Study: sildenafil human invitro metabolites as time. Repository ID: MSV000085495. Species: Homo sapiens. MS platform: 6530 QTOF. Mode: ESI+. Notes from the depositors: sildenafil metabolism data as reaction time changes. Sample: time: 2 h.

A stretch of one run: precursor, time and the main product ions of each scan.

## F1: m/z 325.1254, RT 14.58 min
107.0838 22
109.0371 14
115.9824 5
120.0372 28
128.8700 41
129.0451 37
140.9088 22
146.9617 7
147.0806 25
153.8312 6
164.0318 39
164.8642 100
165.0148 7
174.9058 22
175.0550 5
179.0434 6
180.0960 5
182.9786 24
184.9771 27
187.0291 63
202.9010 31
203.0801 5
216.9218 68
220.9108 45
228.8726 35
255.1960 5
266.9702 5
295.8862 6
308.2061 6

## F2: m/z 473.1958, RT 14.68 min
115.0082 28
122.0585 17
136.0557 66
146.8240 8
148.0584 20
172.1049 8
178.8539 10
196.0935 27
222.2126 5
243.1199 8
267.8973 5
269.0950 18
269.1418 12
280.8975 8
281.1046 13
284.1262 47
285.1246 7
285.1583 5
287.0991 29
287.1504 8
288.0700 19
296.1257 29
300.7329 5
300.8847 13
312.1559 100
316.1618 11
320.0312 17
324.0885 14
324.1802 5
331.0813 45
334.0578 9
338.9969 6
350.1108 13
377.1400 7
379.1205 12
391.0453 9

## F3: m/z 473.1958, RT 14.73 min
100.0923 13
102.9909 15
136.0601 52
136.1036 8
150.1508 13
151.0731 32
153.0525 10
155.0299 17
168.0686 29
178.0806 14
241.0658 41
245.1013 12
256.0937 45
263.0177 21
282.1123 50
283.1219 52
284.1224 88
285.1102 22
285.1464 17
303.7881 34
310.9016 10
312.1461 86
314.1511 28
324.1496 13
327.0849 22
327.7934 16
331.0885 100
331.1744 14
333.0938 22
338.8398 14
344.0634 50
350.1029 37
371.1240 29
371.1819 14
377.1241 63
426.7149 13

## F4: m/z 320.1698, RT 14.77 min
100.0095 6
100.0464 100
100.0958 4
101.0580 9
125.0569 67
141.1444 3
151.0465 3
151.1365 4
152.9095 6
156.1796 3
168.0966 13
170.9539 4
172.9301 13
180.9189 4
184.8924 10
184.9381 4
201.2498 5
201.9478 3
202.9049 30
220.9299 7
221.1840 5
222.8419 8
228.2478 3
258.8409 3
309.7769 6

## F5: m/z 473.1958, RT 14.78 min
113.0620 19
123.0582 4
145.0565 12
148.0695 30
175.1325 4
198.9263 7
224.0910 6
226.0846 5
228.8874 5
238.0146 7
256.1022 7
257.0628 8
268.0811 7
268.1595 10
268.8123 18
269.0939 12
282.1187 10
284.1192 100
284.3277 5
285.1297 18
297.8904 10
301.8056 5
303.0576 4
312.1582 78
313.1527 18
313.8324 7
331.0872 36
331.1931 8
331.8754 4
336.6764 5
338.1578 37
338.2674 5
349.0854 26
377.1326 35
378.0875 5
458.2452 7

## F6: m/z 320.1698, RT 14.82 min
100.0485 100
109.1145 4
125.0613 9
126.0630 8
130.9561 8
130.9787 7
152.9116 34
166.0681 3
168.9204 22
168.9574 6
178.1248 4
184.8929 5
184.9681 3
186.9093 16
197.0080 3
198.8868 20
198.9396 22
200.9134 5
202.9070 55
203.9300 4
208.1343 4
210.1648 3
215.8699 19
220.9226 10
227.1828 5
232.8705 8
248.1427 7
316.0775 6

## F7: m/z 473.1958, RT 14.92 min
100.1001 10
105.0272 30
114.0910 21
150.0563 15
157.0903 14
172.0605 8
203.9335 6
213.0729 12
241.1104 20
256.8275 52
256.8703 44
257.1035 46
272.0925 6
273.8040 6
276.9409 6
284.0981 38
285.9896 12
287.0457 13
294.1242 25
309.8023 7
312.1563 100
312.7987 6
313.1640 7
313.2311 11
316.0464 15
341.1083 7
349.0905 14
349.1346 10
359.0906 18
360.9689 25
362.8211 17
377.1122 62
378.1136 42
379.1793 28
381.4466 7
416.7848 7

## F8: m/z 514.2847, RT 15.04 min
100.0428 18
107.0712 100
127.1706 4
136.0556 57
136.1428 4
159.0806 31
261.8413 5
291.1778 5
307.3069 4
308.8795 4
343.0140 5
343.0624 4
346.8280 11
364.1609 4
410.7851 12
431.9169 4
442.7121 4

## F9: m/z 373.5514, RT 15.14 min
107.0858 6
107.1201 2
108.0447 41
116.1062 6
117.0711 7
119.0300 3
121.0172 3
121.0535 5
123.0491 25
123.1428 2
136.0610 100
136.8172 3
142.0549 4
142.1036 2
148.0393 19
161.0826 19
162.0500 2
177.1504 2
180.8627 7
185.9585 3
204.0582 13
205.0673 14
206.0636 3
223.1272 12
223.1881 3
265.1840 2
302.0471 12
308.1420 2

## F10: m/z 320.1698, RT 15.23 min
100.0460 100
101.0513 9
101.0875 5
108.0413 20
114.0594 11
115.0527 9
118.9341 9
126.0647 15
128.9411 5
137.9508 4
155.0072 11
165.0923 14
168.0522 3
170.0171 5
174.1007 3
182.0501 11
187.1001 33
188.9282 10
213.8563 5
229.0815 5
240.0988 12
243.7514 3
258.8649 8
269.0980 4
291.8920 3
309.3373 3

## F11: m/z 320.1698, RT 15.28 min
100.0477 100
100.1286 3
101.0432 11
110.0182 15
110.0571 4
110.8917 3
115.0549 11
116.0749 3
120.9433 11
130.9831 12
132.8793 9
140.8712 7
140.9594 4
182.8396 3
192.2486 4
199.8625 4
212.1433 21
231.2848 3
236.1940 4
250.8616 3
277.1866 3
301.2985 3
302.8092 3

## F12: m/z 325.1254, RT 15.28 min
110.0620 32
112.1171 33
124.9621 16
136.8641 5
147.0370 6
156.0962 31
156.1939 6
162.9023 21
188.9044 19
201.9722 5
202.9084 100
206.9233 8
214.8571 10
274.2021 5
297.3651 5

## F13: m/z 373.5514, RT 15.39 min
106.0433 6
108.0452 66
108.0955 3
119.0357 12
123.0461 11
125.0774 3
130.9358 3
136.0611 100
137.0562 17
148.0338 12
150.0550 13
155.9002 8
156.0439 2
163.0835 5
166.0851 10
172.8641 5
174.9613 4
176.9975 16
177.0679 19
197.0542 15
204.0540 8
223.0862 5
235.0699 3
259.9182 2
269.8160 12
287.8183 4
302.0479 12
320.0606 10

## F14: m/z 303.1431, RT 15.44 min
100.0262 35
109.0978 16
119.1055 6
123.0454 16
127.9973 54
154.0065 23
160.0535 66
160.1174 5
161.0526 34
164.9282 38
172.9131 5
174.0170 33
174.0567 5
189.0459 14
198.9374 24
212.0278 5
217.0575 91
217.2359 6
240.8514 100
248.7895 5
258.0940 5
260.1486 6

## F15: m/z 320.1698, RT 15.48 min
100.0473 100
101.0070 6
105.0220 22
118.9165 14
132.9571 26
142.8930 5
143.1210 3
144.9113 22
162.0220 3
162.9203 21
162.9533 7
162.9878 3
184.8900 15
198.9350 9
200.0084 3
202.8994 19
218.7615 3
220.9144 24
223.8797 5
262.2677 3
273.0876 40
273.1420 9
310.9066 3

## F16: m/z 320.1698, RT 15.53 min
100.0455 100
100.0944 7
109.1025 6
113.9690 5
118.9123 40
118.9854 9
120.9621 16
124.9606 4
125.0608 15
127.9853 5
136.9282 33
156.8686 27
158.0155 8
171.8283 4
178.0724 12
181.9827 12
182.0983 19
182.2148 7
184.0558 19
190.9235 4
194.0835 8
200.8792 10
202.9027 11
203.1357 5
205.8961 5
214.8540 50
223.0772 13
256.8218 6
257.0289 6
280.6954 5
292.8401 11
293.7140 6
296.3245 7
309.8306 5
316.2437 5

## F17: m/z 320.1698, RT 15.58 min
100.0510 100
102.8732 16
107.0849 8
108.0527 19
114.9562 40
125.0150 11
125.0585 24
128.9401 22
136.9277 8
157.2043 6
180.9020 6
184.8928 9
189.1169 9
195.8605 16
202.9026 11
220.9166 22
246.1115 18
246.1465 6

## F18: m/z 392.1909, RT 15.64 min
100.0503 27
108.0452 8
120.0445 23
124.0397 13
136.0078 8
136.0636 100
136.1683 6
140.9159 36
144.0433 41
144.1307 7
148.0388 16
150.0536 29
154.8906 23
156.8840 13
156.9252 9
162.0799 30
162.9935 95
165.8695 19
173.0463 7
177.9928 18
184.9217 5
214.8551 24
220.9256 30
275.8333 6
277.1771 6
277.2345 12
286.8575 15
297.1677 5
304.7878 19
319.9601 32
364.8486 7
375.2032 82
375.3333 5
375.4442 5

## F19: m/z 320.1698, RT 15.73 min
100.0482 100
100.1000 3
100.9699 27
101.0548 13
101.0818 5
112.0794 4
133.0667 4
140.9117 24
144.9374 15
145.8903 3
149.0698 8
149.9229 17
166.1569 3
169.1986 3
174.9008 8
174.9401 5
176.9451 18
176.9708 13
177.1259 3
184.9026 15
190.0919 10
197.8458 11
202.9004 23
202.9573 6
206.9837 8
209.8744 3
212.8074 4
220.9281 15
229.7450 3
248.8438 3
266.7362 3
272.0922 4
315.3282 4

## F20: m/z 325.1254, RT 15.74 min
109.0614 40
124.8316 4
133.0866 32
149.8213 7
152.8564 4
154.8680 26
155.0816 18
165.9195 17
175.1008 24
178.9277 17
180.9112 7
202.9095 100
203.1312 12
204.9042 19
207.0730 12
214.8582 35
214.8932 15
220.9206 11
249.9376 4
254.8139 35
276.1107 5
284.1305 6
284.2003 8
299.6795 4
309.1894 7

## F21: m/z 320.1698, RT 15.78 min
100.0495 28
100.9280 43
101.0468 56
125.0563 100
134.9953 53
136.0575 56
149.0515 24
152.0437 10
152.9054 19
153.0726 72
159.9048 10
184.8940 36
197.8564 22
197.8947 7
197.9649 5
198.9713 8
202.9052 56
203.0405 18
220.8514 6
225.9702 14
230.7888 6
231.8634 39
237.7370 5
238.8613 6
250.0753 5
252.0190 5
252.1601 5
285.1732 5

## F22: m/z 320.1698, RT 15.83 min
100.0463 100
101.0558 33
110.9710 18
111.0511 25
120.9203 34
125.0487 16
130.8836 2
133.0943 4
144.9126 7
159.9132 4
159.9355 3
170.1266 2
172.9316 9
175.0357 19
184.8962 6
202.0779 3
202.9000 14
214.8535 4
214.9050 3
220.1174 12
240.8505 6
244.7743 2
256.8420 4
256.8818 2
284.8073 2
304.0757 2
316.2030 2

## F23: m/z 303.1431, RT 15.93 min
108.0779 11
109.9692 50
114.9399 5
118.9159 15
122.9430 11
122.9726 6
126.9460 13
128.9915 26
131.0439 10
135.0403 14
140.9900 9
146.9277 8
159.9947 43
160.2007 5
161.0564 14
169.9300 7
172.9270 8
173.0147 5
183.0379 15
206.8259 16
217.0527 100
220.0716 32
221.8927 5
225.8779 22
241.0456 7
253.9792 5
274.7141 5
297.7996 6

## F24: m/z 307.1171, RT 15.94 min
100.0422 24
103.0574 14
105.0728 15
109.0451 18
114.9656 19
116.0551 33
118.0366 43
132.8920 12
133.0680 25
134.8873 44
135.0436 7
141.1702 5
141.9396 15
144.9254 7
146.0581 36
146.1929 6
147.0325 13
152.9079 53
167.0951 5
172.0499 26
178.8685 18
185.1561 8
189.0473 16
202.0247 26
202.8680 10
202.9083 44
202.9571 11
208.9292 8
217.0431 100
217.1220 7
218.1431 5
225.7552 5
229.7488 15
234.0279 33
272.2150 5

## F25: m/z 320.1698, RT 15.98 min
100.0451 100
100.1290 3
100.9882 22
101.0581 7
108.0477 7
108.0774 7
118.0796 5
118.1035 3
128.9600 16
144.9110 14
144.9471 6
145.9846 7
150.9201 3
160.8292 13
166.1199 3
202.0611 34
202.9083 3
202.9374 3
203.8068 3
205.0977 24
214.8391 12
216.8353 3
234.8768 3
246.8967 4

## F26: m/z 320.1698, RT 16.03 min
100.0457 100
100.1122 7
101.0511 8
101.1355 3
102.0213 6
103.0926 3
111.8889 12
122.9410 9
125.0502 14
127.0834 2
138.0857 4
138.1078 3
155.0352 3
156.8656 8
171.0650 19
181.1295 8
184.8955 18
190.9796 9
191.0282 6
202.9125 12
215.8675 10
216.9897 4
217.8372 3
220.9191 7
236.8995 7
244.8743 5
273.9083 2
276.2296 3

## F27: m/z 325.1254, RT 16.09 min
109.9596 9
113.0608 56
113.0973 10
120.0540 37
125.9017 18
127.8711 18
128.9602 7
131.0038 22
135.1084 5
140.9321 39
140.9633 15
141.0191 6
152.8990 12
152.9212 10
156.8845 14
158.9034 11
165.0601 18
171.8690 5
176.8888 29
179.1294 5
180.8266 5
181.9800 9
183.8808 100
183.9654 5
184.0508 6
196.8775 59
204.9128 25
204.9663 8
214.8616 46
220.9139 25
256.7986 6
287.7962 10
313.8863 5

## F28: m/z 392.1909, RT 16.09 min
100.0514 100
106.0631 56
108.0425 25
111.0803 32
115.0152 11
136.0561 19
136.0950 5
137.1543 16
139.9079 23
149.0932 20
158.0600 27
160.0567 34
166.0725 30
191.8752 5
196.8543 27
198.8861 23
204.0667 8
215.8630 8
220.9095 34
232.7431 5
232.8722 33
233.1822 4
254.8341 12
260.8604 3
278.1110 5
302.7906 10
361.0451 3
362.0556 5
382.0841 3

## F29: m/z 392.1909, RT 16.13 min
107.8564 6
108.0422 41
109.0559 11
122.0668 9
127.0493 37
134.1586 6
136.0632 100
150.0457 10
152.9088 6
161.0136 22
161.0602 40
167.0777 55
174.0662 27
177.0021 36
187.8210 6
188.8462 9
198.8896 9
200.8945 30
202.8955 43
217.1017 9
232.0810 22
232.8597 51
233.1119 13
256.0095 11
271.9435 15
289.7784 9
290.6963 15
304.9420 16
332.9713 7
356.7054 6

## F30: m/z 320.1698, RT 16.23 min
100.0449 100
100.1118 7
101.0471 14
104.9374 13
107.0752 8
113.0658 14
118.0881 4
134.8963 5
136.9316 16
150.9076 7
156.8884 10
158.9299 6
167.0842 4
176.8860 8
176.9265 5
184.8924 13
196.9654 6
202.9007 11
203.0223 5
214.8532 3
228.1719 10

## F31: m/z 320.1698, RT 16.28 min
100.0471 100
100.1116 2
100.8806 2
102.0435 4
106.9831 2
117.0997 2
120.9921 3
121.9532 5
128.8681 13
132.8905 11
139.9408 27
140.9484 12
157.9337 2
168.9892 8
172.0447 3
173.9876 7
197.8652 7
202.9002 12
208.8473 3
212.8466 7
214.8563 2
291.1882 2
298.7586 3
304.2853 2
318.2319 3

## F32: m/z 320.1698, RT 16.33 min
100.0455 100
101.1271 6
102.0649 12
111.0794 11
112.9220 18
113.0530 4
113.0736 4
125.0617 21
126.9178 12
132.9480 7
137.9283 9
146.9248 20
146.9738 6
149.0465 5
156.8612 13
157.0598 9
157.0795 9
158.0740 7
202.9065 38
205.8563 3
207.8171 22
218.2762 3
221.1387 5
232.1272 6
240.9161 5

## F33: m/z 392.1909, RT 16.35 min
100.0424 91
105.0685 47
108.0398 31
115.0350 51
115.0952 4
125.0747 12
125.1194 6
130.0614 7
136.0616 100
136.1317 4
136.8175 7
139.9805 6
142.0729 17
150.0559 12
151.0571 13
151.0922 10
160.0775 21
179.7868 6
201.0458 26
204.0613 10
213.0723 9
213.1057 12
216.8964 10
222.0748 19
241.1197 9
244.7325 4
256.8157 4
286.7967 19
294.8418 56
307.1434 34
307.2115 9
312.7818 5
345.0711 4
349.1453 5
361.8704 5
365.3854 4

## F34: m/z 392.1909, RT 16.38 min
100.0492 100
113.0209 11
119.0349 45
130.0613 28
133.0592 43
136.0568 68
136.9281 32
140.0676 15
150.0504 10
158.0556 10
166.0785 17
188.8998 16
188.9378 5
189.0589 6
197.9468 5
201.8552 31
202.0736 20
202.8867 14
204.2508 17
212.0034 15
212.8668 40
217.2696 5
218.8714 7
233.8629 11
236.9719 19
244.9109 21
256.0276 21
257.0861 12
260.9025 9
272.0450 9
274.8221 22
292.8367 32
292.9002 6
330.1263 16
350.1783 5
361.6969 5

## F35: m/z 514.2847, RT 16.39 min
100.0494 100
107.0731 14
117.0548 17
141.0513 5
192.2243 4
208.8597 24
260.9113 16
270.8472 6
281.8565 6
288.9555 4
297.1172 60
303.1183 4
310.9429 6
342.1531 4
375.3000 4
383.7734 6
401.0052 4
416.7471 13
470.8636 4

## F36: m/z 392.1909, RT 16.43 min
100.0470 100
100.0931 5
107.0793 26
107.1371 6
112.9934 34
115.0051 4
119.0606 16
119.0949 4
120.0678 11
135.0473 17
135.1417 4
136.0586 53
150.0487 29
164.9781 5
167.0890 14
167.1247 5
175.0310 4
185.0849 24
186.8847 4
196.0821 10
198.8783 5
199.0957 48
199.8963 13
212.0086 4
230.9976 4
244.9662 8
255.1447 9
256.8227 13
268.9240 15
271.8033 11
284.0262 10
287.8139 22
291.9972 7
323.3395 4
332.1675 6

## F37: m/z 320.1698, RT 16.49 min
100.0471 100
100.1175 7
100.8620 4
101.0525 44
101.1121 4
102.0035 4
102.0518 5
115.0116 11
115.9769 6
125.0619 4
128.9512 4
136.9252 44
140.9606 6
152.9064 6
178.9025 24
188.9105 9
189.0683 35
189.1589 3
202.0273 4
202.9053 16
203.9621 5
204.7559 4
205.0500 7
205.0859 23
214.0666 4
214.1633 3
214.8506 23
214.9040 7
215.8745 8
222.0289 5
256.9185 3
301.1976 3

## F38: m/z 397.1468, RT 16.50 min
104.9739 26
106.9488 4
111.0840 8
123.0567 23
153.1752 6
158.1402 10
168.8710 23
202.8897 26
207.8766 30
214.0723 6
216.9966 39
227.1594 4
232.8671 100
232.9943 7
238.8334 5
241.1169 15
264.1961 4
269.9555 14
274.8383 26
280.8720 39
283.7344 4
293.8199 13
341.2060 5
342.9476 4

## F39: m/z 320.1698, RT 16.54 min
100.0478 100
102.9450 8
106.1038 3
114.9428 11
118.9149 14
125.0679 4
128.0590 5
134.8825 4
150.0837 9
154.9589 2
159.8965 8
162.0359 3
168.9020 21
171.0469 35
182.1031 21
182.9080 43
192.9359 5
198.8840 11
198.9220 17
199.0863 4
200.9153 31
202.9034 15
211.0524 10
220.9189 36
221.0092 3
227.7657 5
244.8864 4
280.2257 4
284.0430 3

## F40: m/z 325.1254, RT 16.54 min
100.0378 19
103.0531 15
108.0868 11
109.0407 30
111.0454 42
111.0797 21
113.9769 28
114.0304 5
117.0667 8
119.0549 11
126.8482 21
131.0820 27
133.0932 4
146.9396 6
149.0725 5
152.8944 18
166.0747 16
184.8957 21
188.9713 19
200.9128 11
202.9069 100
204.0835 4
204.1628 5
209.7818 4
212.1091 24
214.8471 10
215.8048 7
221.0663 8
227.0780 6
234.0714 26
241.0878 5
241.1270 6
246.0707 12
247.0771 10
262.2676 7
300.7690 4
